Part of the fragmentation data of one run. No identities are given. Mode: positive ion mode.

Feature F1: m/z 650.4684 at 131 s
intense (above 33% of base peak) at m/z 184.0829, 650.4631.
faint (below 8%) at m/z 86.0974, 125.0031, 185.0891, 230.8217, 291.3432, 309.1744, 320.2083, 327.0140, 393.9728, 395.1452, 396.9380, 398.0391, 400.4653, 443.8360, 509.4734, 521.4800, 530.9516, 569.5695, 632.4213, 648.4646.

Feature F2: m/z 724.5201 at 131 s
intense (above 33% of base peak) at m/z 184.0810, 718.5716.
faint (below 8%) at m/z 724.5249.

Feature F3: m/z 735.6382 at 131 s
intense (above 33% of base peak) at m/z 184.0791.
moderate (8-33%) at m/z 185.0815, 186.0847.
faint (below 8%) at m/z 724.5325.

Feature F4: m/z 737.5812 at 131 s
intense (above 33% of base peak) at m/z 184.0810, 596.5048, 735.5977.
moderate (8-33%) at m/z 185.0834, 186.0847, 450.3169, 476.3360, 595.5132.
faint (below 8%) at m/z 44.0523, 86.0974, 91.0543, 125.0031, 164.0135, 187.0887, 311.2661, 312.2711, 451.3225, 477.3365, 478.3687, 549.5045, 609.4214, 720.5357.

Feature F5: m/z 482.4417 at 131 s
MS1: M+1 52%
intense (above 33% of base peak) at m/z 85.0301, 109.0990, 223.0312, 223.9493, 311.2388, 315.7801, 315.9624, 317.8162, 318.9848, 329.1217, 331.7095, 333.6730, 336.6989, 340.7389, 340.8816, 346.4282, 347.3784, 348.2852, 395.1732, 405.3201, 469.6820, 476.3544.

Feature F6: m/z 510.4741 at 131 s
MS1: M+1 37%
intense (above 33% of base peak) at m/z 510.4794.
moderate (8-33%) at m/z 85.0301, 466.4044.
faint (below 8%) at m/z 60.0794, 96.0245, 236.1235, 265.2631, 325.2400, 327.3063, 328.1892, 329.2772, 330.0708, 331.3359, 331.9630, 332.3087, 335.8098, 336.7117, 349.1697, 350.6997, 353.3682, 451.4031, 482.4409.

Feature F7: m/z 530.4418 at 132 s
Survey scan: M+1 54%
intense (above 33% of base peak) at m/z 60.0848, 135.1177, 510.4921, 530.4433.
moderate (8-33%) at m/z 67.0574, 68.8904, 73.9238, 85.0353, 165.0753, 256.2765, 296.7341, 296.9423, 300.2840, 305.1105, 306.1695, 308.7570, 319.8111, 324.8827, 325.7547, 422.8266, 455.1192, 484.6783.

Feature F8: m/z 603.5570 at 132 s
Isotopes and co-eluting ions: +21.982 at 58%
intense (above 33% of base peak) at m/z 55.9692, 87.0467, 121.1089, 123.1200, 163.9181, 227.1893, 250.8274, 265.2585, 302.9835, 378.2550, 384.4078, 385.9524, 389.6720, 400.7072, 402.9159, 403.8784, 404.0789, 416.7309, 429.3915, 530.4465, 530.6116, 538.9803.

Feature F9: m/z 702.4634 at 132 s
intense (above 33% of base peak) at m/z 184.0810.
faint (below 8%) at m/z 561.5117.

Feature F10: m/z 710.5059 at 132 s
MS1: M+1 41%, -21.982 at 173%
intense (above 33% of base peak) at m/z 184.0810, 702.5419.
moderate (8-33%) at m/z 569.4755.
faint (below 8%) at m/z 186.0866, 285.2537, 561.5216, 710.5098.

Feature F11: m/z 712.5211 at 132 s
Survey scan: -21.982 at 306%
intense (above 33% of base peak) at m/z 571.4896.
moderate (8-33%) at m/z 285.2513, 569.4789, 712.5229.
faint (below 8%) at m/z 41.9358, 81.0741, 109.1063, 119.8609, 163.1382, 184.0848, 185.0834, 187.1271, 203.1974, 267.1732, 269.2447, 311.2710, 330.2879, 339.2592, 361.2847, 653.4559, 669.4822, 710.5135.

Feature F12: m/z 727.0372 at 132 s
intense (above 33% of base peak) at m/z 146.9891, 543.4628, 571.4828, 667.4728, 668.4680.
moderate (8-33%) at m/z 86.1000, 184.0810, 521.4833, 522.4883, 544.4625, 712.5266.
faint (below 8%) at m/z 67.0563, 71.0748, 95.0917, 107.0754, 147.9909, 211.1794, 219.2277, 285.2489, 315.2907, 347.0824, 725.2854.

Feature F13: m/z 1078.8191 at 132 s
intense (above 33% of base peak) at m/z 726.5350, 727.5468.
moderate (8-33%) at m/z 667.4837, 668.4608.
faint (below 8%) at m/z 86.0948, 146.9789, 401.9658, 417.2532, 521.4800, 522.4915, 543.4694, 544.4527, 585.5172, 592.8822, 594.5876, 627.2507, 704.5585, 724.2601, 728.5516, 743.6507, 816.9999, 997.8263.

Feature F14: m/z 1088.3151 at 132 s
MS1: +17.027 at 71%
intense (above 33% of base peak) at m/z 64.9906, 121.0547, 143.1417, 305.9925, 397.7224, 458.7452, 467.0390, 510.8923, 704.5698, 716.7795, 718.5226, 723.5341, 726.5652, 727.5316, 728.5668, 733.2744, 751.9094, 754.5669, 828.0678, 953.0630, 1078.7896, 1079.2928.

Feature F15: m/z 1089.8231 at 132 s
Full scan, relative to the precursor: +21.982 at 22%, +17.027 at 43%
intense (above 33% of base peak) at m/z 1089.8174.
moderate (8-33%) at m/z 787.5641, 1088.3101.
faint (below 8%) at m/z 108.8804, 159.0854, 223.8379, 253.9957, 373.8971, 438.8023, 559.7946, 623.3253, 688.9081, 715.5723, 718.5189, 726.5236, 732.5477, 754.5322, 796.7050, 800.8080, 820.3817, 1048.5031, 1086.4379.

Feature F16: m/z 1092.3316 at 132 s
intense (above 33% of base peak) at m/z 726.5274, 753.5404, 754.5785, 1089.8174, 1090.3324.
moderate (8-33%) at m/z 189.8786, 235.2325, 374.7590, 435.6814, 545.9228, 704.5362, 709.5399, 724.4719, 727.5657, 728.5327, 732.5477, 750.7422, 752.5685, 755.5439, 780.5674, 793.4081, 1089.3118.

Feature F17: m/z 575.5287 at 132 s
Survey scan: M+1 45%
intense (above 33% of base peak) at m/z 386.2916, 575.5344.
moderate (8-33%) at m/z 67.0597, 81.0741, 95.0943, 97.1043, 121.1072, 222.1001, 222.8882, 223.2073, 224.8438, 225.0356, 227.0662, 227.9692, 229.1931, 229.7892, 265.2628.
faint (below 8%) at m/z 57.0711, 111.0866, 135.1290, 145.1054, 163.1146.

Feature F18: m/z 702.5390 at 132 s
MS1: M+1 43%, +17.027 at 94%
intense (above 33% of base peak) at m/z 184.0808, 702.5374.
faint (below 8%) at m/z 561.5110.

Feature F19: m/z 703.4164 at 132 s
intense (above 33% of base peak) at m/z 184.0789.
moderate (8-33%) at m/z 185.0813.
faint (below 8%) at m/z 561.5110, 562.5139.

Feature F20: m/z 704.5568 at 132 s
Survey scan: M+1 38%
intense (above 33% of base peak) at m/z 184.0808, 704.5540.

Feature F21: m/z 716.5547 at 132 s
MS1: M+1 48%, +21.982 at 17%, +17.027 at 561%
intense (above 33% of base peak) at m/z 184.0808, 704.5540.
moderate (8-33%) at m/z 575.5242.
faint (below 8%) at m/z 716.5530.

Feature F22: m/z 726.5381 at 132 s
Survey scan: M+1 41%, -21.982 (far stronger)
intense (above 33% of base peak) at m/z 726.5417.
moderate (8-33%) at m/z 575.5310, 667.4612.
faint (below 8%) at m/z 86.0960, 146.9855, 184.0751, 521.4827, 543.4556, 716.5417.

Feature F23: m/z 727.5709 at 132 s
intense (above 33% of base peak) at m/z 543.4622, 667.4612, 668.4528.
moderate (8-33%) at m/z 86.0973, 146.9855, 544.4619.
faint (below 8%) at m/z 184.0751, 521.4730, 522.4748.

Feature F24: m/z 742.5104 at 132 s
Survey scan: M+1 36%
intense (above 33% of base peak) at m/z 601.5432, 683.4368, 727.5421, 742.5120.
moderate (8-33%) at m/z 668.4636.
faint (below 8%) at m/z 71.0735, 86.0986, 162.9621, 184.0808, 263.2501, 306.2896, 522.4941, 543.4688, 544.4652, 559.4415, 667.4575, 704.5466, 726.5341, 728.5584.

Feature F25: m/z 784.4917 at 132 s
intense (above 33% of base peak) at m/z 184.0770, 742.5005.
moderate (8-33%) at m/z 262.0589, 601.5535, 683.4368, 726.5455.
faint (below 8%) at m/z 86.0999, 162.9567, 186.0806, 264.0625, 559.4349, 643.5488, 667.4612, 704.5690, 725.4663, 740.2199, 766.5537, 782.2086.

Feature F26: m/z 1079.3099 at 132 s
intense (above 33% of base peak) at m/z 784.6159.
moderate (8-33%) at m/z 184.0789, 726.5569, 727.5232.
faint (below 8%) at m/z 45.0682, 93.0036, 119.9008, 160.1203, 262.0498, 268.8179, 268.9746, 269.2812, 405.0848, 523.0822, 562.1939, 565.5812, 577.5490, 643.4990, 704.5690, 728.5508, 729.5336, 1079.3193.

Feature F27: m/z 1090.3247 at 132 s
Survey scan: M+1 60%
intense (above 33% of base peak) at m/z 1090.3173.
moderate (8-33%) at m/z 307.3285, 358.3759, 704.5540, 726.5607, 727.5383.
faint (below 8%) at m/z 145.0445, 174.9566, 184.0732, 235.1438, 309.3743, 314.8264, 324.2696, 410.3972, 422.2772, 484.3097, 485.1389, 490.0731, 490.6675, 512.1440, 523.3843, 632.1625.

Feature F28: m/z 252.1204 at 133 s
intense (above 33% of base peak) at m/z 136.0667.
faint (below 8%) at m/z 73.0311, 99.0472, 117.0555, 119.0390.

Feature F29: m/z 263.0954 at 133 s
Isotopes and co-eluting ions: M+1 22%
intense (above 33% of base peak) at m/z 86.0073, 132.0138, 158.0888, 174.0450.
moderate (8-33%) at m/z 100.0245, 117.0662, 118.0719, 130.0688, 136.0683, 143.0793, 144.0864, 173.0342, 176.0625.
faint (below 8%) at m/z 58.9960, 73.0118, 74.0071, 86.9916, 159.0958, 167.0764, 183.0925, 200.0701, 235.0943.

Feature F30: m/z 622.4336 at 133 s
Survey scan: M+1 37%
intense (above 33% of base peak) at m/z 184.0827, 622.4337.
moderate (8-33%) at m/z 86.0087, 132.0880, 174.0395.
faint (below 8%) at m/z 117.0601, 158.0853, 277.2285, 332.7645, 378.7330, 385.2731, 387.6656, 391.2045, 395.1420, 396.6912, 398.0667, 399.8829, 399.9869, 402.9154, 408.1965, 412.3640, 616.2711.

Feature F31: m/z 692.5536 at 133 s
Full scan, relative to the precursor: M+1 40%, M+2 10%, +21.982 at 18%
intense (above 33% of base peak) at m/z 184.0808, 692.5529.

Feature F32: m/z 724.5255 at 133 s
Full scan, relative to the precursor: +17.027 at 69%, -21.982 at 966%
intense (above 33% of base peak) at m/z 184.0789, 692.5491.
moderate (8-33%) at m/z 665.4403, 724.5240.
faint (below 8%) at m/z 125.0030, 450.3105, 541.4426, 551.5120, 610.4272.

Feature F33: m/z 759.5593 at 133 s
intense (above 33% of base peak) at m/z 184.0808.
moderate (8-33%) at m/z 185.0794.
faint (below 8%) at m/z 724.5089.

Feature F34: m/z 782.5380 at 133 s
intense (above 33% of base peak) at m/z 184.0789, 759.6124.
moderate (8-33%) at m/z 262.0589.
faint (below 8%) at m/z 124.9998, 185.0851, 641.5361, 723.5068.

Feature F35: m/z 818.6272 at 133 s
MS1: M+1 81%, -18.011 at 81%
intense (above 33% of base peak) at m/z 184.0808, 782.5938, 818.6266.
moderate (8-33%) at m/z 262.0612, 641.5681, 677.6003, 723.5333, 759.5156, 784.6002, 800.6083.
faint (below 8%) at m/z 185.0832, 252.0171, 346.9590, 430.0961, 452.0777, 458.9615, 526.3045, 529.0551, 556.3179, 599.4940, 674.9689, 677.7137.

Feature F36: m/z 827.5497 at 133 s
intense (above 33% of base peak) at m/z 184.0789, 686.5743, 726.5493, 729.5450, 742.5312, 782.6174, 795.4987, 809.6044, 818.4698, 818.6226.
moderate (8-33%) at m/z 104.1105, 185.0832, 320.1024, 380.0278, 434.7398, 515.4379, 594.4772, 597.5136, 608.3769, 657.1354, 667.4031, 677.5345.

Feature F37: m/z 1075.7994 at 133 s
intense (above 33% of base peak) at m/z 74.9252, 297.1260, 346.8883, 524.0050, 575.4029, 679.5333, 704.5279, 717.4599, 726.5531, 729.5602, 732.5507, 742.5120, 754.8170, 809.6004, 827.6140, 1028.5970, 1075.8131.
moderate (8-33%) at m/z 736.8209, 738.5270, 740.5220, 743.6384, 744.5623.

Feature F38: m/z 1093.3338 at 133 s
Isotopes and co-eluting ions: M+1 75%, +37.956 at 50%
intense (above 33% of base peak) at m/z 700.5125, 726.5531, 727.5383, 752.5407, 754.5661, 755.5508, 1075.7809, 1076.3157, 1093.3218.
moderate (8-33%) at m/z 197.0264, 236.8235, 241.9200, 316.0695, 334.0090, 366.0440, 366.2377, 369.7478, 377.8310, 413.9923, 433.9080, 441.0391, 444.6738.

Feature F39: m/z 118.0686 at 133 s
intense (above 33% of base peak) at m/z 55.0551, 57.0585, 58.0682, 59.0728, 72.0867, 91.0557.
moderate (8-33%) at m/z 41.0378, 41.9112, 43.0212, 44.0169, 44.9976, 50.9289, 56.0471, 57.8927, 60.0467, 61.9665, 65.0450, 68.0659, 72.9976, 75.0677, 83.0705, 118.0660.

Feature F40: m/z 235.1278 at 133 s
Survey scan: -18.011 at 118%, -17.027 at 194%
intense (above 33% of base peak) at m/z 110.0730.
moderate (8-33%) at m/z 70.0689, 82.0540, 91.0543, 112.0532, 123.0593, 149.0787, 162.1078, 179.1099, 235.1292.
faint (below 8%) at m/z 58.0682, 75.0178, 95.0616, 111.0513, 130.0369, 148.1176, 166.0628, 189.1358, 191.0949, 192.1181, 206.1228, 207.1288.

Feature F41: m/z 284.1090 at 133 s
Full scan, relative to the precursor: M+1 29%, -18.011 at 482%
intense (above 33% of base peak) at m/z 136.0653.
moderate (8-33%) at m/z 45.0343, 95.0890, 110.0745, 165.0754, 176.0628, 211.0937, 256.1147.
faint (below 8%) at m/z 60.0848, 69.0726, 73.0288, 78.9872, 88.0211, 119.0316, 122.1008, 149.0358, 150.0446, 152.0395, 191.1007, 192.0441, 197.0702, 209.0710.

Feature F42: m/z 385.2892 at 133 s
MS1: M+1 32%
intense (above 33% of base peak) at m/z 67.0575, 79.0559, 81.0691, 91.0597, 93.0716, 117.0725, 119.0868.
moderate (8-33%) at m/z 55.0530, 69.0702, 105.0723, 107.0900, 109.1005, 121.1074, 129.0756, 131.0952, 133.1030, 143.0897, 145.1057, 159.1227, 293.2055, 312.2017, 385.2848.

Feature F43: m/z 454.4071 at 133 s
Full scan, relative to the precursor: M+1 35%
intense (above 33% of base peak) at m/z 85.0315, 454.4092.
moderate (8-33%) at m/z 60.0838, 395.3187.
faint (below 8%) at m/z 69.0504, 71.0890, 95.0849, 120.0857, 155.1467, 264.9338, 269.1918, 293.1790, 293.2897, 296.1414, 297.2307, 297.8513, 313.2928, 339.2646, 357.1696, 368.1234, 385.3234, 403.1700.

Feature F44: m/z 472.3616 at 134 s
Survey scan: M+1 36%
intense (above 33% of base peak) at m/z 472.3633.
moderate (8-33%) at m/z 60.0816, 79.0572, 85.0315, 93.0716, 95.0876, 107.0871, 144.1035, 149.1353, 189.1706, 454.4123.
faint (below 8%) at m/z 81.0717, 119.0975, 131.0920, 147.1204, 155.0119, 159.1209, 171.0842, 203.1755, 261.2660, 293.2873, 296.1342.

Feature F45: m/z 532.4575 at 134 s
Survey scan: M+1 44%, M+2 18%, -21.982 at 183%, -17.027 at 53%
intense (above 33% of base peak) at m/z 95.0890, 143.0208, 329.2341.
moderate (8-33%) at m/z 55.0249, 85.0302, 89.0074, 93.0688, 109.1064, 144.1086, 161.0359, 177.1236, 202.8251, 236.9255, 316.2000, 316.8701, 318.9624, 333.6964, 367.8565, 391.2997, 456.1215, 472.3603, 473.3810.

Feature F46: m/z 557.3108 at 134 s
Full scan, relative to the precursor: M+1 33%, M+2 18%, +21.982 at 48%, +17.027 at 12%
intense (above 33% of base peak) at m/z 385.2931.
moderate (8-33%) at m/z 67.0540, 119.0883, 129.0580, 173.0271, 247.0625, 293.2368.
faint (below 8%) at m/z 81.0691, 91.0557, 95.0876, 105.0766, 107.0871, 121.1028, 135.1211, 147.1238, 155.0171, 159.1209, 169.0882, 173.1418, 175.1596, 183.1270, 185.1371.

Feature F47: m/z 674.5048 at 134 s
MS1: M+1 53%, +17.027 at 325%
intense (above 33% of base peak) at m/z 184.0792, 674.4955.
moderate (8-33%) at m/z 533.4744.
faint (below 8%) at m/z 385.2931.

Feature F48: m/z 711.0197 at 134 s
intense (above 33% of base peak) at m/z 549.5082.
moderate (8-33%) at m/z 184.0773, 690.5436.
faint (below 8%) at m/z 164.0208, 450.2993, 547.5103, 548.5005, 569.4860, 570.4623, 668.4721.

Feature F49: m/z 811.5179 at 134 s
intense (above 33% of base peak) at m/z 726.5355.
moderate (8-33%) at m/z 184.0792, 262.0594, 263.0591, 710.5027, 711.0161, 711.5033.
faint (below 8%) at m/z 185.0835, 185.2040, 186.0848, 442.4902, 450.2993, 506.7209, 536.5039, 548.5071, 569.4692, 570.4858, 633.2878, 650.3202, 667.4660, 668.4576, 670.5412.

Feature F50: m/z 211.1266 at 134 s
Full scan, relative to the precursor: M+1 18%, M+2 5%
intense (above 33% of base peak) at m/z 81.0476, 122.0760, 165.1224, 211.1284.
moderate (8-33%) at m/z 107.0624, 123.0733, 124.0763, 139.1067, 140.0847, 149.0872, 169.0772.
faint (below 8%) at m/z 54.0369, 57.0701, 59.0663, 83.0474, 95.0383, 99.0600, 125.0912, 127.0574, 148.0954, 152.0516, 154.1121.

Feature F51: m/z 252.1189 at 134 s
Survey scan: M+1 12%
intense (above 33% of base peak) at m/z 136.0653.
faint (below 8%) at m/z 73.0312, 99.0474, 117.0573.

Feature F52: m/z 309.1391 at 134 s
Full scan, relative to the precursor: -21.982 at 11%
intense (above 33% of base peak) at m/z 128.0541, 136.0669, 174.0620.
moderate (8-33%) at m/z 59.0620, 91.0637, 177.1086.
faint (below 8%) at m/z 74.0060, 87.0101, 99.0446, 100.0415, 115.0226, 116.0619, 117.0406, 119.0392, 124.0951, 132.0834, 133.9767, 142.1247, 146.0773, 211.1489, 263.1252, 309.1425.

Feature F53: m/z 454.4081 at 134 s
intense (above 33% of base peak) at m/z 85.0289, 454.4033.
moderate (8-33%) at m/z 129.0899, 174.0658, 283.2115, 395.3271.
faint (below 8%) at m/z 60.0859, 128.0541, 144.1102, 153.1331, 157.9990, 191.1104, 193.1051, 198.2181, 202.2490, 227.1386, 255.1529, 255.2787, 269.1826, 275.2949, 297.2307, 311.2266.

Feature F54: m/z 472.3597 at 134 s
intense (above 33% of base peak) at m/z 472.3542.
moderate (8-33%) at m/z 60.0816, 85.0289, 107.0929, 109.1049, 131.0888, 133.1046, 144.1102, 175.1559, 296.1245, 454.4123.
faint (below 8%) at m/z 55.0530, 69.0714, 81.0755, 93.0756, 95.0945, 111.0912, 115.8773, 117.0755, 119.0929, 121.0641, 135.1178.

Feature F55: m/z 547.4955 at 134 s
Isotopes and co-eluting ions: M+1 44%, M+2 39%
intense (above 33% of base peak) at m/z 547.4938.
moderate (8-33%) at m/z 81.0704, 97.1045, 109.1064, 237.2393.
faint (below 8%) at m/z 67.0586, 69.0749, 79.0572, 83.0897, 85.1002, 93.0729, 95.0849, 107.0886, 121.1012, 123.1201, 135.1227, 136.0637, 137.1379, 149.1336, 167.1476, 195.0100, 472.3481.

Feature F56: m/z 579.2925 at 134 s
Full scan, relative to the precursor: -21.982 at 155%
intense (above 33% of base peak) at m/z 195.0100, 579.2940.
moderate (8-33%) at m/z 135.1227, 184.0735, 385.2848, 407.2806, 547.5004.
faint (below 8%) at m/z 95.0849, 127.8777, 185.0720, 237.2242, 314.1566, 333.2832, 348.6948, 382.6521, 389.0040, 425.2955, 438.3582, 484.3136, 487.2283, 505.2350, 547.6089.

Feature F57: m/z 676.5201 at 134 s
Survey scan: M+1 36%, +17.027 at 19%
intense (above 33% of base peak) at m/z 184.0792, 676.5191.
faint (below 8%) at m/z 535.4952.

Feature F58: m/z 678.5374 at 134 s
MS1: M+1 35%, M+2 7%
intense (above 33% of base peak) at m/z 184.0811, 678.5347.

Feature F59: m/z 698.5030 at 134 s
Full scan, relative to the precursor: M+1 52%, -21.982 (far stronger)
intense (above 33% of base peak) at m/z 547.4938.
moderate (8-33%) at m/z 698.5028.
faint (below 8%) at m/z 184.0792, 237.2263, 515.4261, 629.3788, 639.4281, 688.5286.

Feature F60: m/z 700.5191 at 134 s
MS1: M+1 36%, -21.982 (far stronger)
intense (above 33% of base peak) at m/z 700.5248.
moderate (8-33%) at m/z 517.4413, 641.4412.
faint (below 8%) at m/z 86.1014, 146.9875, 184.0773, 413.2184, 495.4586, 515.4293, 559.4957, 639.4210, 698.5065, 698.6625.

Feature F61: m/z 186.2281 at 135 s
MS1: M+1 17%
intense (above 33% of base peak) at m/z 41.0405, 43.0553, 57.0744, 58.0586, 74.1016, 85.1041, 97.9942, 104.0577, 123.0811, 141.0444, 186.2248.
moderate (8-33%) at m/z 42.0442, 44.9985, 66.9310, 67.8794, 68.0184, 70.0442, 72.0485, 75.0847, 124.0434, 128.9431, 131.0679.

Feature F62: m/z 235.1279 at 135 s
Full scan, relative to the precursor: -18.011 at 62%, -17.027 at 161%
intense (above 33% of base peak) at m/z 110.0745.
moderate (8-33%) at m/z 43.0193, 70.0678, 82.0528, 83.0615, 162.1078, 166.0646, 217.1188.
faint (below 8%) at m/z 57.0755, 68.0532, 77.0421, 80.0512, 81.0514, 87.0468, 93.0526, 95.0616, 95.8580, 101.0661, 111.0468, 136.0653, 156.0758, 207.1309.

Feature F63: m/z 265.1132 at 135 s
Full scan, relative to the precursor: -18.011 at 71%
intense (above 33% of base peak) at m/z 136.0637, 196.9735, 223.9874.
moderate (8-33%) at m/z 68.0520, 70.0654, 88.0040, 100.0387, 101.0604, 102.0546, 110.0804, 122.0744, 130.0546, 132.0867, 133.0170, 134.0092, 158.0891, 176.0405.
faint (below 8%) at m/z 56.0502, 57.0351, 60.9891, 72.0533, 112.0428.

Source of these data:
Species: Homo sapiens
MS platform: ABI Sciex 6600 TripleTOF
Strain: MCF-7
Material: breast cancer cells
Genotype: wild type
Sample: chromatography: Reversed phase; ACQUITY UPLC BEH Amide (100 x 2.1mm,1.7um)
Data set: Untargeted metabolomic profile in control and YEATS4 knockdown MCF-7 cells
